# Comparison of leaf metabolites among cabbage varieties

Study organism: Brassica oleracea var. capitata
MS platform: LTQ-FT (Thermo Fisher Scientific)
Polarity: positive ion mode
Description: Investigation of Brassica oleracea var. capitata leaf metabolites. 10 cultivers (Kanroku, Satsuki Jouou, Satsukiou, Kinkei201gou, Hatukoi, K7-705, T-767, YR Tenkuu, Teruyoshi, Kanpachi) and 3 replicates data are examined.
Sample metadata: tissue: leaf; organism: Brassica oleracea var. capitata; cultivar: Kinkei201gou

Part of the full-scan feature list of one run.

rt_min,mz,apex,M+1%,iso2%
0.14,810.417,5.5e5,92,-
0.19,235.180,2.4e5,-,-
0.29,309.004,6.4e4,-,-
0.35,376.040,6.8e4,29,-
0.40,311.995,1.5e5,15,-
0.40,376.038,1.0e5,19,96
0.40,309.004,8.0e4,-,-
0.40,265.954,5.6e4,-,-
0.54,308.001,4.0e5,-,-
0.54,235.180,1.9e5,-,-
0.56,376.038,6.9e4,-,-
0.78,235.180,1.8e5,-,-
0.93,308.001,5.9e5,14,8
0.93,609.270,1.1e5,-,-
0.93,376.038,9.9e4,-,-
0.93,311.001,7.8e4,-,-
0.93,267.951,5.7e4,-,-
0.93,265.954,5.4e4,-,-
0.99,308.000,5.3e5,9,9
0.99,235.180,2.3e5,21,-
1.21,609.269,6.5e4,-,-
1.34,235.180,2.1e5,18,-
1.34,309.004,6.2e4,-,-
1.34,311.001,6.1e4,-,-
1.62,235.180,1.8e5,-,-
1.81,235.180,2.2e5,-,-
1.81,376.038,6.8e4,-,-
1.81,378.035,6.3e4,-,-
1.81,311.001,5.8e4,-,-
1.81,309.004,5.8e4,-,-
2.00,308.001,4.3e5,9,-
2.00,376.038,8.5e4,-,-
2.00,378.035,7.1e4,-,-
2.00,309.004,6.2e4,-,-
2.00,311.001,5.3e4,-,-
2.05,308.002,3.0e5,13,-
2.31,235.180,1.6e5,-,-
2.31,311.995,7.6e4,-,-
2.47,308.001,7.4e5,15,86
2.47,609.238,5.8e4,19,-
2.47,625.277,5.6e4,33,-
2.50,609.281,1.9e6,28,5
2.50,810.417,9.2e5,86,-
2.50,308.001,8.3e5,14,76
2.50,1101.701,2.8e5,59,23
2.50,311.995,2.1e5,16,8
2.50,810.400,1.4e5,76,-
2.50,810.376,1.2e5,89,-
2.50,818.415,9.2e4,86,-
2.50,540.613,9.1e4,76,-
2.50,265.954,8.1e4,-,-
2.50,267.951,7.6e4,-,-
2.50,236.184,6.0e4,-,-
2.50,1360.767,5.7e4,113,-
2.58,308.001,6.0e5,-,-
2.83,1101.671,7.1e4,-,-
2.90,609.281,2.7e6,28,6
2.90,810.416,1.1e6,85,-
2.90,308.001,9.9e5,12,86
2.90,1101.699,4.1e5,63,24
2.90,235.180,3.6e5,-,-
2.90,609.258,3.6e5,27,4
2.90,311.995,3.0e5,10,6
2.90,810.399,2.7e5,88,-
2.90,810.374,2.5e5,82,-
2.90,307.998,2.1e5,2,68
2.90,540.612,1.7e5,55,-
2.90,307.994,1.5e5,3,95
2.90,376.038,1.5e5,15,84
2.90,311.001,1.2e5,-,-
2.90,818.414,1.2e5,66,-
2.90,265.954,1.0e5,5,78
2.90,625.276,8.9e4,27,-
2.90,1217.558,8.9e4,-,-
2.90,610.273,7.6e4,-,-
2.90,235.179,7.2e4,13,-
2.90,1118.724,6.0e4,63,-
3.25,308.000,6.4e5,19,106
3.25,235.180,2.6e5,23,-
3.25,378.035,8.3e4,15,-
3.28,609.281,2.0e6,29,6
3.28,810.416,1.0e6,92,-
3.28,311.995,2.1e5,-,-
3.28,810.400,1.5e5,77,-
3.28,810.375,1.3e5,93,-
3.28,818.414,1.0e5,74,-
3.28,267.951,9.0e4,-,-
3.28,625.276,5.7e4,32,-
3.31,308.001,8.6e5,1,79
3.31,540.613,1.0e5,70,-
3.31,609.238,6.2e4,19,-
3.31,810.340,5.6e4,87,-
3.46,308.000,9.5e5,1,79
3.49,609.281,2.3e6,28,7
3.49,810.416,9.8e5,81,-
3.49,1101.700,3.8e5,58,20
3.49,235.180,3.7e5,21,-
3.49,311.995,2.4e5,18,6
3.49,810.400,1.9e5,93,-
3.49,810.374,1.8e5,83,-
3.49,376.038,1.4e5,14,93
3.49,307.998,1.3e5,-,-
3.49,309.004,1.3e5,-,-
3.49,818.414,1.1e5,78,-
3.49,540.612,9.4e4,108,-
3.49,265.954,8.9e4,-,-
3.49,267.951,8.2e4,-,-
3.49,235.179,7.2e4,-,-
3.49,625.276,6.7e4,39,-
3.49,1218.561,6.5e4,-,-
3.49,1118.724,6.4e4,58,-
3.49,1360.764,5.4e4,126,-
3.51,308.001,8.2e5,1,92
3.90,235.180,1.5e5,20,-
3.90,376.038,5.4e4,-,-
4.09,308.000,7.5e5,18,21
4.09,235.180,3.2e5,22,-
4.09,810.375,2.5e5,72,-
4.09,311.995,2.0e5,21,11
4.09,307.997,1.8e5,17,89
4.09,307.994,1.2e5,24,87
4.09,235.179,1.0e5,4,-
4.09,267.951,7.6e4,-,-
4.12,609.281,2.4e6,28,6
4.12,810.416,1.1e6,83,-
4.12,1101.699,4.5e5,59,22
4.12,810.399,2.0e5,98,-
4.12,818.414,1.0e5,86,-
4.12,540.613,1.0e5,72,-
4.12,265.954,8.6e4,-,-
4.12,1218.561,6.5e4,-,-
4.12,1118.724,5.4e4,87,-
4.14,308.001,1.0e6,14,83
4.14,376.038,1.7e5,13,90
4.14,267.951,9.1e4,-,-
4.14,810.437,8.5e4,85,-
4.14,625.276,7.7e4,31,-
4.14,609.238,7.1e4,22,-
4.14,810.339,6.1e4,89,-
4.32,810.416,1.2e6,39,-
4.32,540.612,1.7e5,-,-
4.32,376.038,1.6e5,-,-
4.32,378.035,1.5e5,13,-
4.32,811.921,1.5e5,8,-
4.32,311.001,1.5e5,-,-
4.32,309.004,1.4e5,-,-
4.32,236.184,8.7e4,-,-
4.32,609.238,7.3e4,-,-
4.56,308.001,4.5e5,16,-
4.58,267.951,5.3e4,-,-
4.61,308.001,5.4e5,13,-
4.61,265.954,6.1e4,-,-
4.81,309.004,7.1e4,-,-
4.89,609.281,2.4e6,-,-
4.89,810.417,1.3e6,86,-
4.89,308.001,9.8e5,14,80
4.89,235.180,3.7e5,6,-
4.89,311.995,2.5e5,-,-
4.89,611.288,1.3e5,-,-
4.89,818.414,1.2e5,74,-
4.89,540.612,1.2e5,86,-
4.89,267.951,1.0e5,-,-
4.89,265.954,9.8e4,-,-
4.89,236.184,6.2e4,-,-
4.99,308.001,8.9e5,3,17
4.99,610.284,6.6e5,-,-
4.99,1101.699,5.4e5,63,24
4.99,609.258,3.0e5,25,-
4.99,810.375,2.1e5,90,-
4.99,810.399,2.0e5,109,-
4.99,307.998,1.8e5,15,85
4.99,609.269,1.5e5,-,-
4.99,376.038,1.4e5,-,-
4.99,311.001,1.4e5,-,-
4.99,307.994,1.3e5,14,84
4.99,609.302,8.4e4,38,-
4.99,625.276,7.9e4,29,-
4.99,1361.766,6.8e4,32,-
5.11,311.995,1.3e5,-,-
5.11,376.038,1.0e5,-,-
5.11,378.035,8.5e4,-,-
5.11,309.004,7.4e4,-,-
5.41,376.038,6.3e4,-,-
5.73,810.417,6.4e5,82,-
5.73,308.001,5.2e5,13,-
5.73,311.995,1.3e5,6,8
5.73,376.038,8.9e4,13,89
5.73,311.001,7.6e4,-,-
6.15,235.181,6.4e5,18,-
6.15,1101.704,3.9e5,64,19
6.15,609.272,2.1e5,-,-
6.15,609.297,1.1e5,-,-
6.15,377.042,8.5e4,18,-
6.15,540.614,7.4e4,92,-
6.20,519.177,1.7e5,22,-
6.20,235.181,5.4e4,-,-
6.23,381.079,1.0e5,-,-
6.30,427.095,9.1e4,-,-
6.35,174.076,5.3e4,-,-
6.42,544.198,7.3e4,-,-
6.44,360.150,6.5e5,6,-
6.44,702.266,3.6e5,24,6
6.44,458.186,2.5e5,24,-
6.44,381.079,2.5e5,15,-
6.44,276.119,2.1e5,-,-
6.44,618.235,1.9e5,-,-
6.44,723.195,1.5e5,23,-
6.47,1044.382,1.4e5,39,-
6.47,685.239,1.1e5,-,-
6.47,522.202,8.3e4,28,-
6.47,343.123,5.9e4,-,-
6.50,490.176,3.3e5,12,-
6.50,503.208,8.9e4,16,-
6.56,504.192,4.1e5,24,-
6.56,264.071,3.1e5,10,-
6.56,264.069,6.0e4,-,-
6.56,606.187,5.8e4,-,-
6.59,235.180,1.6e5,-,-
6.59,623.213,1.3e5,-,-
6.59,677.180,1.1e5,-,-
6.63,335.064,1.1e5,-,-
6.66,380.032,8.4e4,19,-
6.74,263.016,9.2e4,-,-
6.74,377.041,5.6e4,20,-
6.82,242.087,1.5e5,9,-
6.82,1118.721,6.8e4,66,26
6.89,242.087,1.5e5,9,-
7.00,307.083,1.5e5,-,-
7.03,308.091,4.3e5,-,-
7.03,541.118,1.4e5,-,-
7.03,613.159,1.2e5,-,-
7.03,308.088,1.0e5,-,-
7.06,159.113,3.2e5,-,-
7.06,159.111,7.7e4,-,-
7.06,159.112,7.0e4,-,-
7.16,159.113,1.4e5,-,-
7.22,377.041,5.4e4,-,-
7.35,235.180,1.7e5,-,-
7.35,377.041,5.8e4,26,80
7.46,376.029,5.4e4,-,-
8.58,1118.721,8.8e4,-,-
9.12,210.061,9.2e4,5,-
9.15,409.019,7.4e4,8,-
9.96,308.091,6.3e5,-,-
9.96,308.088,1.6e5,-,-
9.96,308.084,1.2e5,-,-
10.16,210.060,1.4e5,-,-
10.16,402.087,5.3e4,-,-
10.26,409.019,1.1e5,10,-
10.26,402.087,8.6e4,15,-
10.29,210.061,1.8e5,-,-
10.35,210.061,8.2e4,-,-
11.24,307.083,1.4e5,-,-
11.27,613.159,6.1e4,12,-
11.45,1119.724,6.2e4,-,-
11.54,235.180,1.5e5,-,-
12.11,173.129,3.5e5,10,-
12.14,173.128,4.2e5,8,-
12.14,173.126,9.3e4,15,-
12.14,173.127,8.2e4,17,-
12.16,263.142,3.5e5,8,-
12.16,263.140,7.2e4,-,-
12.16,263.137,5.9e4,-,-
12.21,609.269,5.5e4,33,-
12.26,313.121,2.1e5,-,-
12.26,182.081,1.3e5,-,-
12.26,223.108,1.2e5,-,-
12.26,313.119,5.8e4,-,-
12.29,235.180,1.5e5,-,-
12.53,173.126,6.3e4,-,-
12.56,173.129,3.4e5,10,-
12.56,173.127,7.5e4,21,-
12.60,173.128,3.1e5,11,-
12.62,284.099,8.8e4,-,-
12.84,323.069,1.2e5,21,-
12.84,645.131,8.6e4,-,-
12.95,342.140,6.1e4,-,-
12.99,235.180,1.5e5,-,-
13.56,469.353,5.4e4,-,-
13.78,325.139,2.5e5,13,-
13.78,325.137,5.9e4,13,-
13.92,235.180,1.7e5,-,-
14.40,235.180,1.9e5,-,-
14.55,235.180,1.8e5,-,-
14.67,311.142,1.1e5,-,-
14.67,166.085,7.8e4,-,-
14.70,207.113,6.5e5,14,-
14.70,166.086,4.6e5,-,-
14.70,207.110,1.2e5,13,-
14.70,166.084,8.1e4,-,-
14.70,166.087,7.4e4,-,-
14.76,207.113,3.3e5,5,-
14.79,207.113,1.5e5,-,-
14.82,471.103,8.9e4,-,-
14.82,482.089,5.3e4,-,-
14.97,235.180,2.0e5,21,-
15.15,235.180,2.1e5,-,-
15.24,354.078,1.2e5,-,-
15.39,376.029,6.0e4,-,-
15.61,789.208,2.1e5,-,-
16.11,773.213,1.7e5,36,-
16.33,235.180,2.4e5,-,-
16.48,378.031,6.7e4,-,-
16.60,355.102,1.4e6,20,2
16.60,355.099,2.2e5,16,11
16.60,355.094,1.8e5,16,-
16.60,726.224,1.7e5,33,-
16.60,380.032,1.2e5,22,15
16.60,372.129,7.1e4,21,-
16.63,378.035,4.0e5,-,-
16.68,235.180,2.5e5,-,-
17.13,205.097,4.8e5,-,-
17.13,246.124,2.2e5,15,-
17.13,205.096,1.1e5,-,-
17.13,205.094,8.8e4,-,-
17.13,246.122,5.9e4,-,-
17.16,653.158,6.2e5,24,-
17.16,670.184,2.3e5,-,-
17.16,857.248,1.7e5,-,-
17.16,449.067,8.0e4,-,-
17.19,834.200,6.9e4,34,-
17.19,1021.263,6.0e4,-,-
17.22,466.095,7.4e5,17,11
17.22,369.111,5.5e5,17,-
17.22,817.173,2.1e5,35,-
17.22,483.121,2.0e5,25,11
17.22,931.183,1.1e5,31,-
17.22,369.108,1.1e5,-,-
17.22,914.156,1.1e5,35,-
17.22,369.102,8.6e4,14,-
17.40,235.180,2.5e5,-,-
17.44,540.612,6.0e4,-,-
17.54,566.207,2.8e5,28,-
17.84,236.184,5.5e4,-,-
18.23,386.050,1.4e5,-,-
18.36,235.180,2.8e5,21,-
18.36,339.107,2.0e5,27,-
18.38,355.102,1.6e5,18,-
18.52,318.156,6.6e5,2,-
18.52,319.159,1.4e5,-,-
18.52,318.149,1.1e5,30,-
18.52,318.153,1.1e5,28,-
18.61,700.280,1.1e5,-,-
18.61,236.184,5.5e4,-,-
18.69,496.105,5.9e5,20,11
18.69,399.122,5.8e5,20,5
18.69,877.194,1.3e5,34,-
18.69,513.131,1.0e5,17,-
18.69,399.118,9.9e4,36,27
18.69,479.078,9.6e4,-,-
18.69,399.111,7.5e4,-,-
18.69,991.203,6.2e4,-,-
18.90,470.104,8.9e4,-,-
18.94,369.118,1.0e5,-,-
18.94,387.128,9.7e4,-,-
19.00,487.192,1.0e5,18,-
19.00,613.126,9.4e4,-,-
19.00,470.165,8.7e4,-,-
19.12,235.180,2.9e5,22,-
19.18,663.213,1.4e5,38,-
19.18,904.308,8.8e4,-,-
19.36,404.155,2.9e5,23,-
19.36,790.276,8.2e4,-,-
19.36,225.076,5.9e4,-,-
19.40,556.105,4.6e5,21,-
19.46,387.201,3.3e5,14,-
19.46,387.197,5.8e4,-,-
19.58,369.102,6.0e4,-,-
19.61,369.111,3.4e5,-,-
19.61,369.108,6.9e4,-,-
20.10,236.184,6.4e4,-,-
20.32,380.032,1.3e5,19,-
20.43,772.266,8.4e4,33,-
20.50,235.180,3.0e5,-,-
20.53,251.085,1.4e5,-,-
20.74,611.160,5.4e4,-,-
20.77,418.022,7.8e4,-,-
20.80,236.184,6.8e4,-,-
21.01,437.149,6.1e5,17,-
21.01,308.113,6.4e4,-,-
21.11,235.180,3.1e5,-,-
21.11,869.271,8.1e4,-,-
21.18,380.032,1.3e5,21,14
21.21,236.184,6.8e4,-,-
21.31,235.181,2.8e5,-,-
21.79,517.155,5.6e4,-,-
21.82,236.184,7.0e4,-,-
22.00,235.180,3.2e5,-,-
22.00,379.038,6.4e4,-,-
22.03,469.353,5.8e4,46,-
22.31,235.180,3.3e5,-,-
22.46,235.180,3.4e5,21,-
22.46,376.029,7.3e4,-,-
22.49,377.041,8.0e4,-,-
22.67,379.038,6.1e4,-,-
22.72,496.131,6.6e5,21,11
22.72,469.121,1.1e5,35,-
22.78,380.032,1.4e5,18,-
22.81,235.180,3.3e5,17,-
22.94,323.123,1.3e6,19,2
